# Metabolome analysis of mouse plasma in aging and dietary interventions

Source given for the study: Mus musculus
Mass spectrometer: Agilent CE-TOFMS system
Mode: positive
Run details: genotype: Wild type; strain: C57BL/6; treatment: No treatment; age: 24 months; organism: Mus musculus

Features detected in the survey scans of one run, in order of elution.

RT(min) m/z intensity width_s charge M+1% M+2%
41.69 297.239 4.1e3 20 - - -
41.70 311.254 7.7e3 87 1 21 -
41.70 310.237 4.6e3 54 - - -
41.71 197.087 7.3e3 25 - - -
41.71 205.079 2.8e3 12 - - -
41.72 158.555 1.1e4 29 - - -
41.72 166.042 3.7e3 33 - - -
41.75 213.065 2.5e3 11 - - -
41.76 212.064 6.5e3 31 - - -
41.77 487.359 3.3e3 685 - - -
41.78 68.019 3.2e3 9 - - -
41.78 67.021 3.0e3 9 - - -
41.78 167.033 2.5e3 36 - - -
41.79 204.577 7.3e3 11 - - -
41.80 425.213 1.3e4 13 - - -
41.81 55.035 7.3e3 11 - - -
41.81 66.437 5.0e3 6 - - -
41.85 174.536 4.6e3 23 - - -
41.85 385.291 3.1e3 39 - - -
41.85 66.983 2.8e3 6 - - -
41.85 160.052 2.5e3 34 - - -
41.88 93.377 6.7e3 8 - - -
41.90 115.285 5.3e3 6 - - -
41.91 195.063 4.8e3 15 - - -
41.91 115.328 4.3e3 4 - - -
41.91 205.072 2.6e3 33 - - -
41.92 66.319 5.7e3 8 - - -
41.92 238.078 2.9e3 9 - - -
41.92 217.089 2.4e3 7 - - -
41.93 93.326 1.0e4 3 - - -
41.95 425.213 1.2e4 7 - - -
41.95 207.084 1.2e4 33 - - -
41.95 151.090 4.9e3 11 - - -
41.95 190.078 3.8e3 27 - - -
41.95 134.084 2.7e3 8 - - -
41.96 126.079 5.5e3 10 - - -
41.96 283.092 5.2e3 16 - - -
41.96 193.091 2.8e3 29 - - -
41.96 251.039 2.7e3 21 - - -
41.96 284.093 2.6e3 19 - - -
41.97 149.118 9.4e3 23 - - -
41.97 115.366 3.7e3 5 - - -
41.97 93.840 2.9e3 5 - - -
41.98 240.098 5.6e3 31 2 33 -
41.98 107.072 4.9e3 62 - - -
41.98 163.132 4.2e3 23 - - -
41.98 68.023 3.2e3 5 - - -
41.99 103.039 5.9e3 26 - - -
41.99 66.709 3.5e3 7 - - -
41.99 66.907 3.1e3 3 - - -
41.99 289.094 2.7e3 22 - - -
41.99 67.214 2.5e3 4 - - -
42.00 93.349 8.6e3 13 - - -
42.00 195.066 3.6e3 11 - - -
42.00 328.081 2.7e3 6 - - -
42.00 336.105 2.5e3 5 - - -
42.01 66.479 4.7e3 6 - - -
42.02 159.055 1.1e4 27 - - -
42.02 93.377 8.8e3 11 - - -
42.02 76.049 8.5e3 28 - - -
42.02 66.450 4.9e3 6 - - -
42.02 238.078 3.0e3 9 2 37 -
42.03 131.012 1.6e4 34 - - -
42.03 202.061 1.6e4 35 - - -
42.03 95.060 1.1e4 29 - - -
42.03 194.072 5.4e3 36 - - -
42.03 185.385 2.6e3 5 - - -
42.05 89.060 1.5e4 30 - - -
42.05 248.086 7.0e3 35 - - -
42.05 288.077 5.4e3 19 - - -
42.05 352.583 3.6e3 10 - - -
42.05 371.112 3.3e3 19 - - -
42.05 66.879 3.1e3 6 - - -
42.06 163.063 7.9e3 26 - - -
42.06 117.043 5.4e3 33 - - -
42.06 292.100 4.6e3 15 - - -
42.07 187.113 5.4e3 13 - - -
42.07 151.083 3.9e3 8 - - -
42.07 372.121 3.4e3 19 2 38 -
42.07 217.073 2.6e3 15 - - -
42.08 65.940 8.1e3 4 - - -
42.08 97.032 4.1e3 13 - - -
42.09 380.112 5.8e3 18 - - -
42.10 127.039 1.3e4 27 - - -
42.10 325.114 1.3e4 21 1 15 -
42.10 246.073 6.6e3 31 - - -
42.10 209.560 5.7e3 25 - - -
42.10 290.079 4.2e3 23 - - -
42.10 68.019 3.5e3 8 - - -
42.10 336.105 3.2e3 3 - - -
42.10 385.292 3.1e3 9 - - -
42.10 282.091 2.9e3 23 2 54 -
42.10 201.570 2.9e3 19 - - -
42.11 383.120 2.0e4 23 1 16 -
42.11 385.096 1.7e4 21 1 18 -
42.11 255.108 1.3e4 30 - - -
42.12 85.027 1.7e4 26 - - -
42.12 66.804 3.3e3 7 - - -
42.12 202.563 2.9e3 37 - - -
42.12 317.086 2.5e3 29 - - -
42.15 218.048 8.2e3 23 - - -
42.15 298.082 3.5e3 31 - - -
42.16 151.090 3.9e3 9 - - -
42.16 115.365 3.1e3 5 - - -
42.16 249.078 2.5e3 5 - - -
42.17 413.324 4.2e3 861 - - -
42.17 66.634 4.1e3 3 - - -
42.18 67.166 3.1e3 4 - - -
42.20 66.195 1.0e4 5 - - -
42.20 198.098 9.7e3 27 - - -
42.20 295.103 8.1e3 33 - - -
42.20 369.301 5.8e3 629 - - -
42.20 292.093 4.8e3 15 - - -
42.20 398.113 3.6e3 21 - - -
42.20 66.950 2.9e3 4 - - -
42.22 297.245 4.4e3 29 - - -
42.22 169.036 4.1e3 20 - - -
42.22 67.242 2.7e3 7 - - -
42.23 66.028 7.9e3 3 - - -
42.23 426.220 3.3e3 63 - - -
42.25 107.069 4.9e3 15 - - -
42.25 385.291 3.0e3 15 - - -
42.27 97.172 6.2e3 67 - - -
42.27 83.149 2.8e3 7 - - -
42.28 297.239 4.7e3 8 1 24 -
42.31 151.090 3.8e3 8 - - -
42.31 67.313 2.6e3 5 - - -
42.32 66.028 8.2e3 5 - - -
42.35 66.422 5.7e3 6 - - -
42.35 66.582 4.5e3 5 - - -
42.38 457.353 3.0e3 40 - - -
42.39 269.058 6.5e3 9 - - -
42.39 179.079 3.7e3 10 - - -
42.39 253.078 3.3e3 11 - - -
42.39 97.203 3.3e3 6 - - -
42.43 66.634 4.3e3 6 - - -
42.45 66.253 7.5e3 6 - - -
42.45 195.039 6.6e3 5 - - -
42.45 68.020 3.9e3 15 - - -
42.45 67.025 3.3e3 7 - - -
42.45 297.238 3.1e3 5 - - -
42.45 161.031 2.7e3 12 - - -
42.46 66.160 1.3e4 10 - - -
42.46 177.011 5.9e3 10 - - -
42.46 66.705 4.0e3 3 - - -
42.48 66.987 3.0e3 5 - - -
42.48 51.106 2.5e3 58 - - -
42.49 65.719 1.4e4 3 - - -
42.49 66.205 9.8e3 8 - - -
42.49 68.069 2.6e3 6 - - -
42.50 87.043 6.8e3 19 - - -
42.50 105.055 4.0e3 13 - - -
42.52 66.728 4.0e3 9 - - -
42.52 133.045 4.0e3 4 - - -
42.52 197.229 2.6e3 75 - - -
42.53 65.935 9.4e3 6 - - -
42.53 297.245 2.8e3 20 - - -
42.55 425.213 7.2e3 20 - - -
42.57 87.079 2.9e3 65 - - -
42.58 153.035 5.1e3 11 - - -
42.58 429.320 2.6e3 255 - - -
42.59 68.023 4.1e3 10 - - -
42.59 163.002 3.6e3 4 - - -
42.61 66.286 6.8e3 3 - - -
42.63 165.059 3.3e3 12 - - -
42.65 97.202 2.5e3 9 - - -
42.66 177.012 4.0e3 11 - - -
42.67 167.024 2.1e4 18 - - -
42.69 151.089 3.9e3 11 - - -
42.72 65.827 1.2e4 5 - - -
42.73 68.020 3.9e3 5 - - -
42.73 66.997 3.3e3 8 - - -
42.73 183.211 2.7e3 210 - - -
42.78 83.149 2.8e3 5 - - -
42.79 66.526 4.9e3 3 - - -
42.80 116.986 4.0e3 5 - - -
42.81 67.228 2.8e3 7 - - -
42.81 297.239 2.5e3 10 - - -
42.82 66.662 4.1e3 7 - - -
42.82 66.841 3.5e3 6 - - -
42.83 66.521 5.0e3 5 - - -
42.86 135.002 7.5e3 15 - - -
42.86 66.813 3.6e3 8 - - -
42.86 165.059 3.6e3 32 - - -
42.86 177.007 2.6e3 12 - - -
42.87 151.045 7.7e3 47 - - -
42.87 153.007 6.7e3 48 - - -
42.87 153.030 6.3e3 53 - - -
42.87 219.054 5.7e3 47 - - -
42.87 165.063 3.3e3 7 - - -
42.87 84.962 3.0e3 24 - - -
42.87 195.026 2.5e3 5 - - -
42.88 162.996 4.6e3 25 - - -
42.89 75.075 6.0e3 23 - - -
42.90 66.019 8.5e3 5 - - -
42.90 355.288 5.0e3 7 - - -
42.90 267.235 2.4e3 27 - - -
42.92 66.230 7.7e3 5 - - -
42.92 93.087 6.2e3 201 - - -
42.92 67.171 3.4e3 13 - - -
42.93 66.606 4.4e3 5 - - -
42.95 66.408 5.8e3 7 - - -
42.95 66.837 3.4e3 5 - - -
42.96 66.559 4.7e3 7 - - -
42.97 66.160 1.3e4 23 - - -
42.99 167.023 2.0e4 6 - - -
43.00 297.245 2.5e3 15 - - -
43.01 359.239 9.6e3 15 - - -
43.02 66.005 8.4e3 5 - - -
43.05 149.007 2.1e4 7 - - -
43.05 66.183 1.3e4 4 - - -
43.05 151.090 4.0e3 35 - - -
43.05 67.025 3.0e3 4 - - -
43.08 83.149 2.9e3 19 - - -
43.10 425.213 6.2e3 15 - - -
43.10 75.077 5.9e3 29 - - -
43.10 68.998 5.4e3 97 - - -
43.15 66.182 1.3e4 11 - - -
43.15 425.220 6.2e3 11 - - -
43.15 64.019 3.6e3 5 - - -
43.17 66.465 5.1e3 6 - - -
43.18 66.559 4.6e3 7 - - -
43.18 297.239 2.9e3 5 - - -
43.19 51.106 2.5e3 29 - - -
43.22 68.020 3.9e3 13 - - -
43.22 66.756 3.8e3 7 - - -
43.22 251.074 2.7e3 35 - - -
43.22 125.039 2.7e3 62 - - -
43.25 167.019 2.0e4 23 - - -
43.25 162.995 4.0e3 13 - - -
43.26 65.883 1.1e4 5 - - -
43.26 135.002 5.6e3 15 - - -
43.28 66.945 3.2e3 6 - - -
43.28 67.021 3.2e3 13 - - -
43.31 425.213 7.1e3 5 - - -
43.31 117.010 2.7e3 17 - - -
43.33 207.023 3.3e3 7 - - -
43.35 66.498 5.1e3 7 - - -
43.35 66.808 3.7e3 7 - - -
43.36 425.220 7.3e3 9 - - -
43.36 66.926 3.3e3 9 - - -
43.37 67.417 2.5e3 7 - - -
43.39 93.023 6.2e3 28 - - -
43.41 66.879 3.4e3 5 - - -
43.42 93.019 6.6e3 13 - - -
43.43 65.902 9.9e3 6 - - -
43.43 83.149 2.9e3 15 - - -
43.45 68.022 3.6e3 5 - - -
43.46 193.029 1.7e4 19 - - -
43.47 191.039 3.8e3 16 - - -
43.47 211.036 2.9e3 11 - - -
43.48 237.046 3.8e3 9 - - -
43.48 68.072 2.6e3 4 - - -
43.49 197.224 2.5e3 7 - - -
43.51 114.025 5.2e3 21 - - -
43.51 223.041 4.7e3 20 - - -
43.51 249.095 4.1e3 17 - - -
43.52 123.066 2.5e3 28 - - -
43.53 68.019 3.8e3 9 - - -
43.53 177.059 2.6e3 12 - - -
43.55 200.049 1.4e4 9 1 7 -
43.55 309.051 9.9e3 16 1 16 -
43.55 66.352 6.0e3 5 - - -
43.55 108.067 4.5e3 21 - - -
43.55 293.071 3.3e3 11 1 24 -
43.56 205.030 9.3e3 19 - - -
43.56 63.045 4.9e3 21 - - -
43.56 115.033 3.1e3 14 - - -
43.57 91.040 1.9e4 24 1 6 -
43.57 295.064 9.5e3 15 1 15 -
43.57 93.023 5.4e3 4 - - -
43.57 237.045 4.3e3 5 - - -
43.57 203.054 4.0e3 11 - - -
43.57 67.351 2.6e3 8 - - -
43.58 67.167 3.5e3 4 - - -
43.58 109.051 2.6e3 27 - - -
43.59 83.149 2.8e3 11 - - -
43.60 65.691 1.6e4 4 - - -
43.60 66.160 1.3e4 11 - - -
43.61 66.029 8.6e3 7 - - -
43.65 66.196 9.6e3 5 - - -
43.66 251.047 4.7e3 17 - - -
43.66 235.069 2.7e3 17 - - -
43.67 149.011 1.4e4 4 1 5 -
43.67 155.030 7.8e3 19 - - -
43.67 207.017 7.3e3 4 - - -
43.67 265.027 6.3e3 6 - - -
43.67 93.023 5.8e3 8 - - -
43.67 174.993 5.7e3 8 - - -
43.67 237.039 4.9e3 4 - - -
43.67 191.039 4.2e3 12 - - -
43.67 211.036 3.0e3 9 - - -
43.67 219.020 2.8e3 5 - - -
43.68 425.213 7.3e3 5 - - -
43.69 77.062 2.5e3 33 - - -
43.70 66.024 8.6e3 4 - - -
43.71 68.023 4.0e3 10 - - -
43.72 107.072 4.1e3 51 - - -
43.72 385.291 2.6e3 14 - - -
43.73 151.096 3.9e3 19 - - -
43.73 67.323 2.5e3 6 - - -
43.76 51.106 2.6e3 13 - - -
43.76 197.224 2.5e3 13 - - -
43.79 66.695 4.0e3 3 - - -
43.80 66.361 6.1e3 4 - - -
43.82 65.902 9.7e3 4 - - -
43.83 66.248 7.7e3 5 - - -
43.83 207.017 4.2e3 7 - - -
43.85 167.024 1.8e4 14 - - -
43.85 66.710 4.0e3 5 - - -
43.85 297.239 2.9e3 15 - - -
43.85 87.080 2.6e3 7 - - -
43.88 65.996 8.8e3 8 - - -
43.89 135.002 5.5e3 7 - - -
43.89 66.535 4.9e3 9 - - -
43.89 117.010 2.8e3 17 - - -
43.90 311.254 4.7e3 96 - - -
43.91 67.200 3.0e3 7 - - -
43.91 67.361 2.5e3 11 - - -
43.93 67.190 3.0e3 5 - - -
43.93 74.135 2.5e3 3 - - -
43.96 66.230 7.9e3 3 - - -
43.96 51.106 2.7e3 61 - - -
43.99 66.258 7.6e3 6 - - -
44.02 66.879 3.5e3 7 - - -
44.03 135.002 6.3e3 6 - - -
44.03 84.962 2.5e3 23 - - -
44.06 65.743 1.3e4 6 - - -
44.06 68.023 4.2e3 35 - - -
44.07 66.160 1.3e4 11 - - -
44.10 66.775 3.7e3 4 - - -
44.12 66.286 7.2e3 6 - - -
44.12 74.136 2.5e3 4 - - -
44.13 425.220 7.0e3 5 - - -
44.13 116.986 5.4e3 6 - - -
44.13 117.009 3.0e3 5 - - -
44.13 164.984 2.5e3 29 - - -
44.15 134.997 5.1e3 5 - - -
44.19 65.934 1.0e4 5 - - -
44.19 66.606 4.7e3 10 - - -
44.21 182.033 2.7e3 39 - - -
44.22 116.986 4.5e3 9 - - -
44.25 66.282 7.0e3 5 - - -
44.25 457.353 3.1e3 117 - - -
44.27 65.771 1.3e4 4 - - -
44.29 66.691 4.1e3 11 - - -
44.29 107.069 3.7e3 11 - - -
44.31 69.000 4.9e3 9 - - -
44.31 74.136 2.6e3 9 - - -
44.32 83.149 3.0e3 38 - - -
44.33 66.277 7.3e3 8 - - -
44.33 66.479 5.3e3 6 - - -
44.35 66.657 4.2e3 7 - - -
44.35 59.048 2.6e3 4 - - -
44.36 425.213 6.6e3 19 - - -
44.36 66.408 6.1e3 9 - - -
44.36 67.332 2.5e3 5 - - -
44.37 84.962 2.8e3 7 - - -
44.37 297.239 2.6e3 25 - - -
44.38 134.997 5.8e3 12 - - -
44.38 66.446 5.5e3 7 - - -
44.38 162.995 4.2e3 40 - - -
44.39 297.245 2.4e3 7 - - -
44.41 66.182 1.2e4 8 - - -
44.41 66.493 5.3e3 5 - - -
44.42 425.220 6.3e3 9 - - -
44.42 125.039 3.0e3 51 - - -
44.47 107.072 4.0e3 37 - - -
44.48 151.090 4.4e3 151 - - -
44.50 66.563 4.7e3 4 - - -
44.50 117.010 2.9e3 13 - - -
44.51 66.024 8.4e3 5 - - -
44.51 66.837 3.7e3 6 - - -
44.51 67.252 2.8e3 3 - - -
44.53 66.253 7.2e3 5 - - -
44.53 162.995 3.3e3 6 - - -
44.56 385.291 2.5e3 7 - - -
44.57 67.021 3.2e3 6 - - -
44.57 297.245 2.7e3 8 - - -
44.58 68.017 3.9e3 9 - - -
44.59 97.171 8.7e3 89 - - -
44.61 425.213 6.5e3 19 - - -
44.61 66.653 4.2e3 6 - - -
44.61 162.990 4.0e3 12 - - -
44.63 68.997 5.6e3 9 - - -
44.66 87.080 2.7e3 62 - - -
44.67 66.399 6.1e3 4 - - -
44.67 69.000 5.0e3 14 - - -
44.68 67.380 2.5e3 8 - - -
44.69 116.986 5.4e3 18 - - -
44.69 68.072 2.7e3 9 - - -
44.69 182.033 2.7e3 3 - - -
44.69 67.328 2.6e3 6 - - -
44.71 66.620 4.5e3 5 - - -
44.72 125.039 2.5e3 25 - - -
44.72 385.298 2.5e3 6 - - -
44.72 297.239 2.5e3 13 - - -
44.73 65.828 1.2e4 5 - - -
44.75 116.996 5.0e3 9 - - -
44.75 68.997 4.9e3 6 - - -
